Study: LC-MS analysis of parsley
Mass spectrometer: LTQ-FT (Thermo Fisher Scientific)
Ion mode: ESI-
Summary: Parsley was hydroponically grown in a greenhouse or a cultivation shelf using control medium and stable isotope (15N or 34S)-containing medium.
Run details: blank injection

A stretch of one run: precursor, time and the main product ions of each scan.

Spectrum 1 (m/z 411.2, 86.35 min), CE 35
411.0/1460; 396.4/2101; 395.1/4319; 394.0/1921; 393.3/10000; 392.3/1835; 391.5/3474; 390.7/918
375.4/1050; 368.1/1409; 367.0/4624; 357.4/6934; 352.9/2683; 347.3/1143; 343.0/886; 340.0/1469
339.3/9561; 327.4/1317; 321.4/1317; 305.2/2393; 281.4/1978; 219.2/1071

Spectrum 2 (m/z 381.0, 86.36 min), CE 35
364.0/1646; 363.2/10000; 362.4/2910; 361.2/4546; 360.2/1459; 347.1/2275; 341.2/1149; 337.4/4226
335.3/994; 334.4/2140; 324.3/2465; 321.1/959; 319.7/1832; 313.4/6787; 311.6/1126; 293.1/1042
242.2/953; 233.3/1560; 232.0/1586; 231.0/2137; 169.1/1067; 122.0/778

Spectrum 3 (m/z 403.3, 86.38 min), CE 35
397.1/721; 387.4/4233; 385.9/611; 385.2/8721; 373.4/1007; 367.5/856; 359.1/1589; 357.2/8906
341.2/1205; 339.3/10000; 311.0/400; 309.6/964; 294.8/596; 190.9/540; 154.9/454; 150.9/475

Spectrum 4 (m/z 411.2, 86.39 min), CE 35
395.4/3008; 393.5/515; 392.8/2927; 391.7/494; 390.6/434; 375.5/1060; 374.1/737; 373.3/537
367.0/2058; 357.4/2573; 353.0/1045; 352.1/453; 349.3/403; 339.3/10000; 321.1/1180; 315.4/851
281.1/592; 263.3/1069; 227.0/409; 221.0/626; 159.0/555

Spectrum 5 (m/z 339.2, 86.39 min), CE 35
323.3/2382; 321.4/10000; 295.1/567; 271.4/435; 268.1/460; 225.3/443; 183.1/688

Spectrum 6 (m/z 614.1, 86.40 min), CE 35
614.2/3179; 611.0/670; 597.5/3762; 596.2/10000; 594.2/646; 577.8/1236; 568.1/4414; 567.3/8472
565.4/932; 552.6/519; 548.8/1112; 545.5/687; 540.9/651; 539.3/1160; 515.4/2272; 494.5/422
483.5/894; 466.9/878; 342.0/953; 299.4/1057; 233.2/552

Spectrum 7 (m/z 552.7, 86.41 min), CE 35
544.9/831; 536.8/586; 535.4/590; 534.5/2920; 525.2/1084; 517.5/1410; 515.1/2070; 509.5/577
508.8/1002; 508.1/1116; 506.5/2703; 494.5/884; 492.0/1003; 489.5/916; 485.2/975; 457.2/600
456.2/10000; 393.1/640; 221.9/2949; 219.9/1844; 203.8/1063; 179.7/707

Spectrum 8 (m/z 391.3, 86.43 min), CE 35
376.5/438; 374.5/508; 373.4/3503; 372.8/550; 345.3/10000; 337.3/616; 327.4/2494; 299.3/1234

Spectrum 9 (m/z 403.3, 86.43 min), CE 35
397.4/655; 387.4/8062; 385.9/1633; 385.2/9546; 367.2/739; 365.4/467; 357.0/10000; 341.3/1707
339.3/7739; 321.2/982; 290.0/977; 153.0/778; 149.0/434

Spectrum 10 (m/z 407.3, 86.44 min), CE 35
389.4/10000; 343.4/982

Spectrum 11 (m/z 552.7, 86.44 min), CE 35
552.7/1020; 537.0/1398; 535.5/665; 534.8/1490; 534.2/2437; 517.7/2054; 516.4/1836; 511.9/698
508.8/420; 507.9/2126; 506.5/1885; 493.3/698; 479.4/1272; 473.7/1071; 458.4/474; 456.3/10000
434.3/517; 284.8/699; 221.8/4602; 219.8/546; 203.7/975; 202.0/486

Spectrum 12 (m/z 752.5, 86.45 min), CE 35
752.7/6411; 737.2/1405; 734.6/10000; 728.7/1560; 717.2/1484; 715.9/4343; 711.3/5020; 710.5/1741
706.6/5420; 705.9/8188; 696.6/2206; 694.9/3042; 692.6/4148; 686.9/1677; 667.2/1737; 661.3/3145
656.8/1637; 602.5/1077; 462.4/3691; 360.2/1954

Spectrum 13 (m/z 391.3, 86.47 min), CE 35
373.3/2883; 345.2/10000; 337.2/831; 327.3/944

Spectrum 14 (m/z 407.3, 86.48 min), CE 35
389.4/10000; 343.3/781

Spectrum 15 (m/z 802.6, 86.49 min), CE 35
794.2/719; 786.2/1277; 771.5/619; 758.9/615; 757.6/550; 743.5/10000; 742.8/2798; 742.1/1030
737.8/1542; 619.9/698; 597.4/1096; 550.8/624; 529.1/656; 471.9/1836; 443.9/446; 443.3/467

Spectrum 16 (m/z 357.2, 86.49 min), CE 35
343.3/473; 341.4/10000; 340.7/1092

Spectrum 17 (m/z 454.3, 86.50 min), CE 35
436.2/490; 408.5/10000; 407.8/2664

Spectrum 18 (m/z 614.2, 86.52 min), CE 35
614.0/8257; 605.4/3921; 598.8/2347; 596.4/6436; 595.5/1697; 594.8/1265; 591.9/5371; 584.6/1536
581.0/2068; 578.6/1929; 571.8/2484; 569.5/4314; 568.4/10000; 567.2/3706; 551.4/1740; 550.7/1536
546.5/1357; 503.3/2266; 472.1/1455; 403.5/1326; 243.2/1490; 222.1/1373

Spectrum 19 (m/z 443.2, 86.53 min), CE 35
426.2/1026; 425.3/4082; 424.3/687; 409.4/1003; 408.5/611; 407.2/699; 405.9/1818; 399.4/659
398.3/835; 397.4/2026; 391.2/1522; 389.4/1385; 387.4/10000; 383.2/993; 371.0/1050; 355.5/733
353.4/5098; 335.3/546; 327.3/1186; 317.0/1082; 313.4/1887; 167.0/624

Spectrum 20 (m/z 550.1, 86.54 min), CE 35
541.0/812; 533.4/1042; 532.8/6177; 531.3/2869; 514.8/1355; 514.2/4070; 512.3/667; 505.8/1406
504.2/1305; 503.4/3130; 494.2/1284; 489.9/846; 482.5/651; 466.0/684; 464.3/538; 454.4/10000
401.3/743; 393.5/487; 352.1/482; 279.8/624; 219.9/9053; 202.0/4062

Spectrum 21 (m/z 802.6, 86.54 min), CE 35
794.4/1108; 789.8/466; 785.1/1006; 782.1/1095; 767.3/1045; 760.4/595; 757.8/3088; 756.4/1224
743.6/10000; 742.5/7783; 739.7/1058; 723.4/903; 718.8/422; 655.3/1121; 653.5/891; 509.4/582
427.3/569; 247.0/1464

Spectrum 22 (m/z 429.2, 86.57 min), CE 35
412.9/3054; 411.6/5928; 410.9/3118; 409.3/1274; 399.4/2817; 393.1/8076; 385.3/2822; 383.4/1727
371.3/2097; 361.3/1478; 357.5/1448; 355.1/2720; 351.5/1194; 343.9/1348; 343.2/2988; 341.2/4419
339.2/10000; 337.2/2263; 325.4/2505; 323.6/1809; 300.0/1148; 270.3/1451

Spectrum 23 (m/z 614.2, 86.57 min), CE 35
614.0/6152; 596.5/10000; 595.3/5410; 593.1/2075; 583.9/2991; 578.4/898; 570.5/9873; 569.5/1942
568.2/2391; 567.4/2993; 555.6/1879; 551.0/3481; 546.1/1105; 500.4/1174; 482.1/848; 383.0/1742
325.8/2092; 298.2/2141; 261.9/1560; 256.7/2749; 220.0/1519; 177.7/919

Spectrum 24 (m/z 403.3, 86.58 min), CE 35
389.4/605; 388.3/753; 387.3/10000; 369.3/744; 359.2/6128; 341.4/4287

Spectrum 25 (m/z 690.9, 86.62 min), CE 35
682.4/5020; 672.8/7520; 670.2/1669; 660.4/3018; 658.3/3066; 654.1/3977; 653.4/920; 646.8/1133
644.5/10000; 629.0/2917; 627.4/2595; 622.4/2825; 594.4/1584; 582.1/4163; 581.1/7456; 519.5/5342
455.3/1538; 454.2/1176; 420.6/1078; 405.2/2710; 359.4/920; 209.0/2131

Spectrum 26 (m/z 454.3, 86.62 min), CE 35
435.9/919; 408.4/10000; 407.3/944

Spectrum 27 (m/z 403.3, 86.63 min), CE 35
388.5/468; 387.3/10000; 362.2/532; 359.3/4375; 344.7/470; 341.3/2527

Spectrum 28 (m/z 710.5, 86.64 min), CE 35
702.2/552; 692.7/426; 692.0/481; 679.5/509; 674.0/493; 627.0/616; 447.4/2026; 387.4/514
321.6/512; 280.3/1843; 279.3/10000

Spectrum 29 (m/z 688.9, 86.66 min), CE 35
642.8/1176; 626.5/477; 581.1/10000

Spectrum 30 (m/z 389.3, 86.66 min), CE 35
373.3/1395; 372.3/1650; 371.3/10000; 353.4/456; 343.4/834
